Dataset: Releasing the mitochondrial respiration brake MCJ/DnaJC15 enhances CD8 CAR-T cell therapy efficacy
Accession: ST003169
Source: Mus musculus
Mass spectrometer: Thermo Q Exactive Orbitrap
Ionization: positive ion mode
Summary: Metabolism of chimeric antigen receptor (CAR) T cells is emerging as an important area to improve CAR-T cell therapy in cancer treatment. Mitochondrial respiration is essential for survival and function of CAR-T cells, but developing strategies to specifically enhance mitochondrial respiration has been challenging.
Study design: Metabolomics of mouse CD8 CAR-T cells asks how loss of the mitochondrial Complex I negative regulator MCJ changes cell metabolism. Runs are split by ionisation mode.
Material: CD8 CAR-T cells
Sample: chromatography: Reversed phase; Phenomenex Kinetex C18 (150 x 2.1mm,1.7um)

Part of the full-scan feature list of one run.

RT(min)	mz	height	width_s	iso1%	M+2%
4.28	173.030	9.4e5	29	-	-
4.28	304.892	2.6e5	34	-	-
4.28	145.035	1.3e6	18	-	-
4.28	115.964	3.1e5	4	-	-
4.28	94.546	1.4e5	2	-	-
4.28	158.957	1.1e5	5	-	-
4.28	302.896	4.4e4	31	-	-
4.28	98.016	4.2e4	8	-	-
4.29	90.507	7.1e5	3	-	-
4.29	254.949	1.3e5	18	-	-
4.29	101.011	4.2e4	7	-	-
4.29	323.926	4.0e4	2	-	-
4.29	108.518	3.9e4	8	-	-
4.29	99.512	1.2e6	5	-	-
4.29	68.993	4.6e5	4	-	-
4.29	119.029	6.7e4	5	-	-
4.29	267.195	4.1e4	6	-	-
4.29	91.024	3.9e4	7	-	-
4.30	143.040	9.6e5	19	-	-
4.30	150.014	6.0e5	18	-	-
4.30	94.547	8.9e4	2	-	-
4.30	160.966	6.3e4	6	-	-
4.30	112.520	1.0e5	6	-	-
4.32	77.999	3.9e5	10	-	-
4.32	203.972	4.3e4	6	-	-
4.32	125.986	7.0e5	12	-	-
4.33	99.512	1.3e6	7	-	-
4.33	111.023	4.5e4	4	-	-
4.33	99.014	8.2e5	4	-	-
4.33	90.507	5.7e5	1	-	-
4.33	177.967	4.0e4	11	-	-
4.33	188.960	4.0e4	6	-	-
4.33	110.018	8.2e4	4	-	-
4.33	158.957	7.2e4	2	-	-
4.33	119.029	4.6e4	1	-	-
4.33	90.028	4.5e4	2	-	-
4.33	107.518	3.8e4	8	-	-
4.34	115.964	2.7e5	1	-	-
4.34	213.185	4.0e4	4	-	-
4.34	158.006	6.9e4	4	-	-
4.34	193.159	4.0e4	12	-	-
4.35	119.029	6.8e4	1	-	-
4.35	323.926	4.9e4	3	-	-
4.35	181.996	4.5e4	9	-	-
4.35	99.014	8.7e5	4	-	-
4.35	90.507	6.8e5	2	-	-
4.35	68.994	5.0e5	9	-	-
4.35	151.075	4.1e4	5	-	-
4.35	339.270	4.1e4	3	-	-
4.36	150.014	6.9e5	4	-	-
4.36	184.986	3.3e5	2	-	-
4.36	115.964	2.8e5	2	-	-
4.36	105.520	6.7e4	6	-	-
4.36	131.974	5.0e5	7	-	-
4.36	172.996	9.8e4	9	-	-
4.37	143.040	1.0e6	4	-	-
4.37	276.897	2.2e5	35	-	-
4.37	158.007	4.1e4	5	-	-
4.37	184.986	3.3e5	1	-	-
4.37	98.016	4.5e4	4	-	-
4.37	130.967	1.2e6	12	-	-
4.38	90.028	4.2e4	2	-	-
4.39	130.008	1.0e6	33	-	-
4.39	158.957	7.2e4	4	-	-
4.39	131.974	5.0e5	22	-	-
4.39	70.013	4.1e5	16	-	-
4.40	150.014	7.3e5	1	-	-
4.40	101.012	4.0e4	4	-	-
4.41	157.999	4.3e4	15	-	-
4.41	201.991	6.3e4	25	-	-
4.42	90.507	5.4e5	1	-	-
4.42	173.030	1.0e6	7	-	-
4.42	99.512	1.2e6	5	-	-
4.42	99.014	8.2e5	5	-	-
4.42	184.986	3.6e5	7	-	-
4.42	158.966	8.9e4	8	-	-
4.42	165.994	3.9e4	6	-	-
4.43	346.933	4.1e4	6	-	-
4.44	118.528	5.5e5	1	-	-
4.44	107.020	6.8e4	21	-	-
4.44	173.030	9.7e5	1	-	-
4.44	361.616	6.4e4	1	-	-
4.44	91.024	4.6e4	3	-	-
4.46	173.030	1.1e6	11	-	-
4.46	88.509	8.1e5	8	-	-
4.46	90.507	7.1e5	3	-	-
4.46	70.013	4.8e5	3	-	-
4.46	156.991	1.6e5	12	-	-
4.46	83.039	5.8e4	4	-	-
4.46	112.520	7.2e4	4	-	-
4.46	323.926	4.7e4	9	-	-
4.47	99.513	1.2e6	1	-	-
4.47	111.023	4.2e4	4	-	-
4.47	253.910	3.9e4	3	-	-
4.48	181.995	4.8e4	3	-	-
4.48	119.030	6.3e4	5	-	-
4.48	143.959	6.2e4	2	-	-
4.49	68.993	4.4e5	4	-	-
4.49	143.040	1.1e6	2	-	-
4.49	158.964	1.6e5	1	-	-
4.49	158.005	1.1e5	1	-	-
4.49	77.001	4.4e4	4	-	-
4.50	98.016	4.8e4	7	-	-
4.50	90.507	5.2e5	2	-	-
4.50	171.101	3.9e4	8	-	-
4.51	99.014	8.0e5	3	-	-
4.51	83.086	4.0e4	4	-	-
4.51	345.274	3.9e4	3	-	-
4.51	99.512	1.2e6	1	-	-
4.51	70.013	5.0e5	2	-	-
4.51	184.986	3.1e5	1	-	-
4.51	112.520	6.5e4	3	-	-
4.52	98.510	1.2e5	5	-	-
4.52	77.999	5.6e5	12	-	-
4.53	99.014	7.3e5	2	-	-
4.53	158.957	5.0e4	6	-	-
4.53	361.616	4.4e4	10	-	-
4.53	157.998	4.2e4	4	-	-
4.53	125.986	5.7e5	2	-	-
4.54	143.040	1.1e6	4	-	-
4.54	115.964	2.0e5	5	-	-
4.54	83.039	7.4e4	5	-	-
4.54	184.986	2.9e5	2	-	-
4.55	90.028	4.5e4	12	-	-
4.56	90.507	6.0e5	6	-	-
4.56	352.937	4.1e4	12	-	-
4.56	99.512	1.2e6	4	-	-
4.56	68.993	4.3e5	4	-	-
4.56	181.996	4.5e4	4	-	-
4.57	99.014	7.9e5	4	-	-
4.58	98.016	4.0e4	8	-	-
4.58	98.015	4.8e4	8	-	-
4.59	99.512	1.2e6	1	-	-
4.59	143.040	1.1e6	11	-	-
4.59	172.996	5.2e4	2	-	-
4.59	346.933	4.1e4	3	-	-
4.59	199.997	3.3e5	16	-	-
4.59	119.029	4.3e4	3	-	-
4.60	70.013	6.1e5	6	-	-
4.60	112.520	7.5e4	6	-	-
4.60	143.959	6.8e4	9	-	-
4.61	157.998	4.2e4	2	-	-
4.61	172.996	4.0e4	4	-	-
4.61	99.512	1.3e6	3	-	-
4.61	125.986	6.3e5	7	-	-
4.61	157.999	4.4e4	5	-	-
4.61	211.133	3.9e4	6	-	-
4.62	82.537	1.1e6	24	-	-
4.62	99.014	7.3e5	7	-	-
4.62	122.019	3.7e5	16	-	-
4.62	115.964	1.7e5	5	-	-
4.62	68.993	3.9e5	2	-	-
4.64	99.513	1.1e6	1	-	-
4.64	111.020	1.2e6	12	-	-
4.65	68.993	3.9e5	9	-	-
4.65	99.513	1.1e6	1	-	-
4.66	90.507	5.6e5	5	-	-
4.66	119.029	4.9e4	6	-	-
4.66	157.989	3.9e4	10	-	-
4.66	158.965	4.2e4	5	-	-
4.67	184.986	3.3e5	8	-	-
4.67	158.964	8.6e4	2	-	-
4.67	335.933	4.5e4	7	-	-
4.68	100.510	4.8e5	4	-	-
4.68	172.996	4.4e4	2	-	-
4.68	159.969	7.1e5	30	-	-
4.69	138.480	4.0e4	4	-	-
4.69	92.504	4.2e4	10	-	-
4.69	183.988	1.6e5	2	-	-
4.69	158.957	3.9e4	8	-	-
4.70	157.999	4.1e4	3	-	-
4.73	99.512	1.2e6	10	-	-
4.73	120.024	5.0e5	23	-	-
4.74	184.986	3.2e5	7	9	-
4.74	157.998	5.1e4	5	-	-
4.75	351.277	4.6e4	3	-	-
4.75	119.029	4.3e4	2	-	-
4.75	158.006	1.1e5	2	-	-
4.77	143.040	1.0e6	5	-	-
4.77	158.007	4.8e4	11	-	-
4.78	357.281	4.6e4	7	-	-
4.78	101.012	3.9e4	3	-	-
4.79	157.999	4.8e4	11	-	-
4.79	122.019	3.7e5	10	-	-
4.79	119.030	4.2e4	4	-	-
4.82	112.520	4.0e4	1	-	-
4.83	82.537	9.7e5	2	-	-
4.83	90.507	5.3e5	4	-	-
4.83	74.060	3.9e4	5	-	-
4.84	99.512	1.0e6	2	-	-
4.86	158.964	5.8e4	1	-	-
4.87	112.520	3.9e4	8	-	-
4.88	111.020	9.0e5	7	-	-
4.89	143.040	9.6e5	5	-	-
4.89	78.999	3.9e4	8	-	-
